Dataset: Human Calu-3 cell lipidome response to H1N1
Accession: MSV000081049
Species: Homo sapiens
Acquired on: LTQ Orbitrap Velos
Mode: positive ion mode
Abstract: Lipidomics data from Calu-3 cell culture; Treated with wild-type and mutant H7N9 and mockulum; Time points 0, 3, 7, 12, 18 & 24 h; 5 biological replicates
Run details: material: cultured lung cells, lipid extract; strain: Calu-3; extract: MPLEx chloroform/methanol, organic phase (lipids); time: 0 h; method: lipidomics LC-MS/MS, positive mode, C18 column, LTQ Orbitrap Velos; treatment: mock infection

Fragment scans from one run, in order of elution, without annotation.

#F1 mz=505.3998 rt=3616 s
> 377.1995 [80]
> 406.9958 [16]
> 426.8081 [16]
> 449.2490 [78]
> 481.7599 [24]
> 487.4435 [65]
> 489.2716 [100]

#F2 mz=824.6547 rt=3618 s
> 183.9735 [100]
> 641.6053 [7]
> 765.6031 [21]

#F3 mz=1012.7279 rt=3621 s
> 330.9593 [1]
> 388.0322 [1]
> 389.0334 [1]
> 390.0346 [3]
> 850.6736 [10]
> 851.6786 [3]
> 1012.7266 [100]

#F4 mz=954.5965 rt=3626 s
> 247.2030 [21]
> 340.0228 [19]
> 464.4283 [18]
> 465.4023 [15]
> 492.5522 [30]
> 494.6810 [16]
> 612.6644 [58]
> 630.7144 [79]
> 653.6635 [38]
> 742.6743 [15]
> 768.6930 [33]
> 794.7833 [52]
> 808.8276 [20]
> 821.1521 [28]
> 834.6145 [19]
> 836.1772 [56]
> 852.6689 [19]
> 891.4790 [15]
> 894.4973 [47]
> 895.6246 [47]
> 898.5651 [50]
> 911.3479 [18]
> 912.7980 [20]
> 918.8395 [24]
> 927.5604 [32]
> 935.8734 [36]
> 936.7916 [100]
> 937.6005 [37]

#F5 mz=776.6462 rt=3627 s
> 184.0731 [100]
> 185.0767 [22]
> 186.0775 [10]
> 652.5999 [14]

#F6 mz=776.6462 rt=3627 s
> 183.9937 [21]
> 185.0727 [5]
> 652.6353 [100]

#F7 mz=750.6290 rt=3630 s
> 184.0143 [100]
> 185.0078 [21]
> 185.9971 [4]
> 626.6791 [20]

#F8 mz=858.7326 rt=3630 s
> 184.0454 [73]
> 478.5865 [16]
> 510.5182 [13]
> 574.3408 [22]
> 576.4418 [21]
> 586.5153 [11]
> 594.9824 [12]
> 602.5210 [11]
> 673.5892 [13]
> 675.5215 [49]
> 678.5635 [11]
> 717.4650 [20]
> 735.5277 [15]
> 756.2048 [11]
> 770.5262 [11]
> 771.5437 [60]
> 781.8047 [15]
> 787.5723 [15]
> 795.1108 [10]
> 798.6068 [31]
> 799.6663 [100]
> 800.7823 [65]
> 822.2683 [11]
> 823.4857 [11]
> 836.5841 [16]
> 840.5903 [46]
> 841.6586 [22]
> 849.3687 [12]

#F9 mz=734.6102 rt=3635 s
> 184.0050 [100]
> 589.6101 [5]
> 593.6453 [14]

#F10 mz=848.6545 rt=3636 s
> 183.9532 [83]
> 285.7921 [4]
> 403.3606 [5]
> 448.8092 [4]
> 492.4908 [7]
> 493.3295 [11]
> 518.5321 [4]
> 537.7067 [9]
> 541.0341 [5]
> 593.1130 [7]
> 641.3860 [6]
> 643.3978 [4]
> 649.6790 [11]
> 665.5331 [55]
> 703.0024 [5]
> 711.6713 [6]
> 725.6652 [15]
> 750.8578 [5]
> 788.5493 [24]
> 789.6761 [100]
> 790.3563 [6]
> 791.7106 [6]
> 813.6991 [6]
> 817.1882 [7]
> 819.7162 [6]
> 828.9886 [11]
> 829.6116 [14]

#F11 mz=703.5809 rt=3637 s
> 184.0553 [43]
> 196.1571 [15]
> 364.3704 [15]
> 377.1848 [35]
> 381.2597 [13]
> 385.1318 [20]
> 391.0945 [15]
> 399.2631 [14]
> 419.4414 [22]
> 447.2548 [25]
> 503.2902 [17]
> 504.2997 [19]
> 557.4371 [14]
> 559.6190 [23]
> 575.2164 [16]
> 589.5201 [16]
> 617.7787 [23]
> 639.3941 [16]
> 644.1129 [16]
> 655.5294 [14]
> 657.7081 [21]
> 679.1158 [27]
> 681.7853 [23]
> 685.2425 [100]
> 686.1071 [93]
> 691.2060 [16]
> 694.2383 [30]
> 698.3338 [21]

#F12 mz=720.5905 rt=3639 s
> 149.9775 [7]
> 184.1127 [100]
> 185.1404 [8]
> 646.6097 [4]
> 669.2462 [12]
> 702.2524 [14]
> 703.8928 [35]
> 720.5927 [71]

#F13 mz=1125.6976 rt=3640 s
> 826.6287 [5]
> 843.5380 [8]
> 899.5106 [43]
> 955.5376 [100]
> 1011.7271 [96]
> 1067.7378 [40]
> 1068.6671 [7]
> 1109.2251 [4]
> 1117.1344 [4]

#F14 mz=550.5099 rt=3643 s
> 98.9125 [11]
> 107.0492 [45]
> 108.0525 [21]
> 149.0592 [33]
> 150.0626 [27]
> 163.1751 [9]
> 177.7841 [10]
> 184.0733 [100]
> 197.8309 [9]
> 255.2078 [10]
> 270.2432 [18]
> 303.8666 [11]
> 350.3026 [15]
> 360.3076 [11]
> 475.4020 [14]
> 532.5154 [24]

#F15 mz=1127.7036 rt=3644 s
> 453.0229 [5]
> 498.5400 [6]
> 566.6321 [6]
> 676.2925 [5]
> 774.7281 [18]
> 789.5787 [7]
> 832.7480 [5]
> 833.6571 [5]
> 836.6017 [6]
> 871.7035 [6]
> 879.8612 [6]
> 900.5140 [16]
> 901.5565 [38]
> 955.6769 [19]
> 956.6912 [32]
> 957.6157 [86]
> 1011.7271 [29]
> 1012.6646 [35]
> 1013.7209 [100]
> 1014.4249 [11]
> 1046.8464 [4]
> 1067.7325 [63]
> 1069.0509 [19]
> 1069.8960 [44]
> 1070.6580 [5]
> 1083.7188 [7]
> 1109.4385 [15]
> 1110.1881 [21]

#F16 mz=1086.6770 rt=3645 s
> 360.1644 [4]
> 451.4155 [6]
> 490.5955 [4]
> 498.3718 [15]
> 606.3450 [6]
> 649.7759 [4]
> 831.0175 [5]
> 845.0031 [5]
> 875.6041 [4]
> 1013.6581 [22]
> 1045.9780 [9]
> 1068.7203 [17]
> 1069.8162 [100]
> 1070.7708 [5]

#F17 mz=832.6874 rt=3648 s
> 184.0267 [99]
> 468.1729 [13]
> 505.4844 [38]
> 520.2034 [11]
> 551.3612 [21]
> 562.7734 [19]
> 564.2153 [30]
> 577.4891 [30]
> 578.2065 [13]
> 579.3771 [14]
> 580.3446 [23]
> 594.4741 [28]
> 630.6815 [16]
> 638.3330 [26]
> 649.4946 [34]
> 654.7214 [25]
> 656.1638 [15]
> 712.7994 [14]
> 726.7452 [37]
> 733.5497 [10]
> 738.5482 [27]
> 745.6562 [67]
> 773.0829 [85]
> 773.7662 [100]
> 813.7460 [55]
> 814.7451 [60]
> 815.7024 [17]
> 823.4796 [19]

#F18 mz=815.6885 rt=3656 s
> 184.0154 [100]
> 185.0305 [16]
> 186.0517 [5]
> 756.3910 [4]
> 797.7439 [15]

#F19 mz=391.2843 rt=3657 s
> 88.9121 [5]
> 123.1113 [5]
> 149.0799 [9]
> 161.1071 [5]
> 177.2289 [6]
> 181.0711 [5]
> 195.1023 [9]
> 212.2713 [11]
> 220.1150 [4]
> 251.3025 [7]
> 261.1609 [9]
> 265.1872 [14]
> 294.3191 [100]
> 297.0750 [7]
> 317.2539 [11]
> 319.1432 [5]
> 349.9206 [8]
> 373.1861 [8]

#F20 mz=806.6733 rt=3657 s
> 91.0537 [5]
> 105.0698 [4]
> 107.0855 [5]
> 119.0853 [5]
> 120.9662 [6]
> 146.9809 [9]
> 164.0070 [5]
> 184.0729 [78]
> 185.0769 [12]
> 186.0767 [5]
> 252.2684 [10]
> 264.2681 [100]
> 266.2858 [6]
> 278.2838 [81]
> 282.2775 [9]
> 292.2985 [5]
> 296.2960 [5]
> 322.3464 [7]
> 361.2731 [6]
> 387.2888 [36]
> 420.3203 [8]
> 464.3555 [5]
> 492.3818 [8]
> 628.6409 [5]
> 763.5581 [7]

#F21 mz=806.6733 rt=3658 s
> 264.2353 [22]
> 278.3484 [19]
> 614.6913 [5]
> 626.6662 [100]
> 628.8160 [10]
> 644.6510 [31]

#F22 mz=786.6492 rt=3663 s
> 184.0924 [100]
> 488.2383 [4]
> 489.5188 [4]
> 503.2442 [7]
> 662.7328 [8]
> 663.7300 [9]
> 667.5170 [4]
> 711.7113 [4]
> 727.5876 [50]
> 728.6829 [6]
> 739.9197 [5]
> 757.7029 [8]
> 768.5189 [6]
> 777.9952 [15]

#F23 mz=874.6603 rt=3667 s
> 183.9601 [26]
> 464.1795 [41]
> 468.5318 [18]
> 490.4113 [11]
> 491.3838 [18]
> 492.4247 [100]
> 493.5591 [12]
> 494.4453 [21]
> 518.4583 [11]
> 589.6147 [22]
> 590.3768 [47]
> 618.3356 [15]
> 635.3365 [15]
> 679.6942 [18]
> 691.7405 [34]
> 692.7974 [18]
> 703.8557 [22]
> 746.2587 [15]
> 751.9739 [21]
> 790.0416 [22]
> 814.8425 [12]
> 815.7428 [68]
> 816.5947 [13]
> 819.5704 [12]
> 834.8464 [14]
> 845.5646 [20]
> 847.5834 [17]
> 856.6232 [83]

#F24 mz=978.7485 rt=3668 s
> 327.0719 [7]
> 402.4830 [6]
> 574.6987 [6]
> 606.3727 [6]
> 616.3406 [8]
> 632.8848 [13]
> 633.7883 [13]
> 634.8938 [9]
> 697.6919 [17]
> 725.7931 [7]
> 768.6599 [15]
> 794.8010 [8]
> 796.0615 [15]
> 796.7771 [76]
> 837.6854 [12]
> 838.9423 [9]
> 846.8593 [6]
> 855.6042 [20]
> 891.4452 [6]
> 916.9236 [10]
> 917.6840 [8]
> 918.7467 [11]
> 920.1306 [9]
> 920.8995 [6]
> 948.7673 [13]
> 959.8859 [11]
> 960.9242 [100]
> 961.9249 [14]

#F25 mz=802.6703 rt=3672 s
> 183.9503 [100]
> 184.9967 [17]
> 186.0670 [6]
> 661.6632 [17]
> 759.5372 [9]

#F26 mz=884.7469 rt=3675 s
> 183.9738 [100]
> 464.4903 [21]
> 479.2314 [13]
> 492.5326 [16]
> 504.2949 [21]
> 506.4360 [16]
> 546.4354 [21]
> 577.7701 [15]
> 600.5620 [13]
> 616.6512 [14]
> 670.9901 [16]
> 701.4553 [75]
> 726.6660 [14]
> 732.1084 [15]
> 782.6078 [16]
> 783.7159 [20]
> 797.6212 [30]
> 799.5663 [34]
> 804.9944 [12]
> 824.7312 [23]
> 825.7452 [69]
> 826.5756 [23]
> 836.7024 [12]
> 842.3785 [14]
> 856.7753 [12]
> 866.7463 [55]
> 867.8619 [14]
> 877.9817 [18]

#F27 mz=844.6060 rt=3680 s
> 184.1014 [7]
> 344.0465 [6]
> 375.3720 [6]
> 397.2746 [8]
> 435.2121 [7]
> 454.3357 [7]
> 464.5058 [14]
> 498.2959 [8]
> 503.2827 [6]
> 504.5967 [7]
> 505.4529 [10]
> 520.4640 [10]
> 560.4855 [12]
> 588.3899 [10]
> 593.4497 [20]
> 633.3795 [7]
> 634.9399 [9]
> 721.3011 [7]
> 731.7488 [7]
> 774.5950 [10]
> 782.1919 [7]
> 785.6074 [100]
> 796.4001 [8]
> 801.5060 [13]
> 814.7120 [10]
> 815.7389 [8]
> 826.3198 [23]
> 842.1118 [7]

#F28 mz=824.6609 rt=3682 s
> 183.9677 [100]
> 641.5963 [4]
> 683.6471 [73]
> 764.4636 [4]
> 765.5707 [33]

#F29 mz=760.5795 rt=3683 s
> 184.0332 [100]
> 636.7300 [4]

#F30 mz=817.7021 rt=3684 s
> 184.0089 [100]
> 184.9906 [19]
> 186.0392 [5]
> 632.6249 [6]
> 719.5127 [9]
> 758.5787 [9]
> 799.6127 [13]

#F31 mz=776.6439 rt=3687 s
> 184.0289 [100]
> 185.0272 [27]
> 186.0581 [10]

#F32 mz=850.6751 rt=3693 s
> 184.0731 [35]
> 850.6739 [100]

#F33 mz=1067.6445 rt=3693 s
> 206.9679 [5]
> 242.0118 [4]
> 317.8274 [4]
> 345.0467 [4]
> 390.0353 [7]
> 562.8254 [5]
> 733.3076 [4]
> 757.3798 [5]
> 787.3291 [26]
> 843.3920 [77]
> 899.4560 [100]
> 955.5190 [83]
> 963.8910 [4]
> 1011.5757 [17]
> 1059.9307 [5]

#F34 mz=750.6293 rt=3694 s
> 183.9956 [100]
> 185.0142 [29]
> 185.9930 [10]
> 626.8129 [4]
> 627.6390 [6]
> 653.5660 [12]

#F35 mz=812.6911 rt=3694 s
> 184.0730 [56]
> 207.9972 [7]
> 252.2680 [19]
> 253.2710 [16]
> 264.2681 [100]
> 265.2715 [88]
> 266.2748 [26]
> 282.2789 [8]
> 283.2826 [8]

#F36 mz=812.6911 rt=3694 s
> 184.0648 [7]
> 264.2868 [4]
> 620.7771 [6]
> 630.6854 [16]
> 631.6929 [34]
> 632.6708 [100]
> 633.7394 [4]
> 634.7238 [9]
> 648.7027 [7]
> 649.7046 [12]
> 650.7001 [45]
> 753.5084 [20]

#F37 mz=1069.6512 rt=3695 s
> 957.6049 [16]
> 1012.8215 [17]
> 1013.6482 [100]

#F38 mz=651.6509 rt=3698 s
> 264.2267 [5]
> 265.1440 [7]
> 267.2235 [4]
> 341.3867 [4]
> 567.6930 [4]
> 607.4558 [5]
> 621.7347 [14]
> 631.8618 [7]
> 633.6622 [100]
> 634.4125 [13]

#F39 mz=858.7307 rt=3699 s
> 184.1232 [100]
> 310.3454 [10]
> 390.1832 [9]
> 466.3537 [11]
> 478.3909 [28]
> 504.5363 [11]
> 532.6820 [24]
> 551.7527 [12]
> 576.2494 [9]
> 578.6130 [17]
> 594.5400 [15]
> 602.8468 [14]
> 675.8402 [35]
> 676.6519 [13]
> 708.3633 [20]
> 719.4751 [11]
> 771.6985 [26]
> 798.2900 [17]
> 799.6283 [47]
> 800.7271 [39]
> 802.2129 [15]
> 802.8898 [14]
> 816.5480 [9]
> 817.3666 [8]
> 824.6327 [14]
> 837.7762 [15]
> 840.5531 [60]
> 842.0414 [11]

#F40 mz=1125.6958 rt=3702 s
> 383.0661 [13]
> 406.3172 [14]
> 493.3716 [20]
> 500.3205 [14]
> 757.5449 [85]
> 785.5746 [17]
> 1000.6453 [24]
> 1027.9380 [24]
> 1066.5676 [100]
> 1081.9697 [46]
> 1093.8523 [17]
> 1098.6005 [39]
> 1107.4171 [56]

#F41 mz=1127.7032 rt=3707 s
> 493.2896 [59]
> 498.3985 [37]
> 542.4244 [27]
> 617.4526 [35]
> 668.5920 [36]
> 756.3981 [32]
> 762.3611 [53]
> 780.7651 [34]
> 797.6555 [72]
> 825.3888 [33]
> 831.7883 [35]
> 836.6171 [37]
> 838.7140 [31]
> 843.6193 [57]
> 863.3667 [34]
> 871.8031 [51]
> 980.8066 [28]
> 1027.0146 [68]
> 1039.5531 [42]
> 1067.6768 [26]
> 1068.6388 [61]
> 1070.1904 [39]
> 1083.7673 [35]
> 1084.8715 [40]
> 1100.8271 [37]
> 1109.2816 [55]
> 1110.0469 [100]
> 1110.9713 [35]

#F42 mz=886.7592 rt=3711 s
> 184.0980 [15]
> 321.9210 [9]
> 478.5313 [14]
> 491.3979 [6]
> 493.4690 [8]
> 506.4511 [10]
> 573.2522 [6]
> 591.5447 [11]
> 602.5188 [10]
> 604.5588 [20]
> 648.3857 [7]
> 676.9282 [6]
> 679.5414 [5]
> 692.6405 [6]
> 698.5215 [6]
> 703.5183 [65]
> 740.7374 [6]
> 782.9457 [7]
> 825.7021 [6]
> 826.7745 [40]
> 827.6606 [100]
> 828.4003 [10]
> 843.5812 [8]
> 859.3025 [7]
> 860.2012 [11]
> 868.6774 [48]
> 869.6093 [12]
> 873.7659 [6]

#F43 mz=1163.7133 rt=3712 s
> 490.9166 [47]
> 575.0553 [25]
> 598.9186 [20]
> 605.6641 [20]
> 619.5925 [27]
> 659.6852 [100]
> 676.7103 [32]
> 677.7535 [52]
> 747.7692 [22]
> 789.1270 [29]
> 796.7452 [71]
> 836.5457 [22]
> 853.6779 [26]
> 868.7014 [67]
> 1001.8442 [33]
> 1018.7457 [37]
> 1029.7050 [19]
> 1034.2509 [24]
> 1035.2183 [31]
> 1061.0510 [22]
> 1104.0299 [48]
> 1104.9592 [31]
> 1131.6151 [21]
> 1136.5922 [57]
> 1144.8209 [25]
> 1145.7872 [80]
> 1146.7704 [49]
> 1157.7683 [25]

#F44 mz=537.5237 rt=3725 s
> 155.0638 [28]
> 199.1047 [25]
> 211.1891 [17]
> 224.1434 [19]
> 281.2201 [14]
> 293.0856 [7]
> 299.2619 [41]
> 345.3707 [24]
> 364.3473 [15]
> 384.2859 [32]
> 451.6666 [30]
> 479.0156 [56]
> 480.6794 [16]
> 481.3718 [21]
> 482.0316 [44]
> 516.0659 [20]
> 519.5137 [22]
> 523.1803 [100]
> 534.4362 [40]
> 535.3231 [21]

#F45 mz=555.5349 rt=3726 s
> 313.3065 [18]
> 537.5488 [100]
> 538.5371 [6]
> 546.7028 [9]
> 555.5415 [16]

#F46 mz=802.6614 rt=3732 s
> 183.9563 [100]
> 184.9922 [16]
> 186.0716 [7]
> 490.2179 [5]
> 661.7435 [4]
> 759.6046 [8]

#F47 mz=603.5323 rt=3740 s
> 149.0806 [27]
> 155.1585 [18]
> 221.1813 [14]
> 245.1128 [21]
> 247.0228 [40]
> 252.3015 [79]
> 253.2903 [27]
> 265.2842 [100]
> 266.2409 [60]
> 313.3750 [15]
> 319.2647 [16]
> 320.3760 [33]
> 321.3961 [98]
> 322.3072 [20]
> 325.2803 [50]
> 341.4003 [36]
> 356.2829 [15]
> 407.3462 [20]
> 491.3838 [22]
> 495.0435 [31]
> 515.5749 [19]
> 518.2833 [18]
> 529.5597 [39]
> 537.9532 [39]
> 546.0969 [32]
> 547.7503 [25]
> 585.4100 [97]
> 600.1234 [18]

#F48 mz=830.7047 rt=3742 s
> 184.0476 [96]
> 383.3309 [29]
> 478.3354 [15]
> 479.4592 [17]
> 488.3355 [33]
> 490.1603 [37]
> 533.5197 [23]
> 566.5405 [26]
> 577.3594 [38]
> 579.4558 [47]
> 591.5505 [22]
> 592.5329 [20]
> 609.5070 [27]
> 647.6776 [20]
> 708.2953 [58]
> 743.2684 [9]
> 750.6333 [42]
> 770.4261 [51]
> 771.2994 [49]
> 773.6035 [21]
> 783.0271 [27]
> 787.0450 [41]
> 787.7328 [44]
> 795.2910 [46]
> 802.9055 [21]
> 808.0088 [12]
> 811.8579 [16]
> 812.9656 [100]

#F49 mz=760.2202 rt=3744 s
> 149.0446 [52]
> 151.0416 [7]
> 167.0552 [11]
> 184.0729 [100]
> 221.0840 [28]
> 222.0841 [7]
> 223.0797 [9]
> 225.0426 [17]
> 239.0944 [10]
> 281.0505 [40]
> 282.0509 [14]
> 283.0476 [19]
> 285.0099 [7]
> 299.0612 [48]
> 300.0619 [19]
> 301.0585 [24]
> 341.0171 [22]
> 342.0179 [11]
> 343.0160 [14]
> 355.0695 [15]
> 357.0671 [15]
> 359.0275 [27]
> 360.0281 [13]
> 361.0258 [22]
> 415.0356 [14]
> 416.0365 [12]
> 417.0341 [24]
> 431.0858 [7]

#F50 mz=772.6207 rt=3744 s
> 184.0090 [100]
> 185.0200 [5]
> 504.4699 [8]
> 713.6093 [27]

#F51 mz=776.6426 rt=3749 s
> 183.9850 [100]
> 185.0234 [28]
> 186.0809 [12]
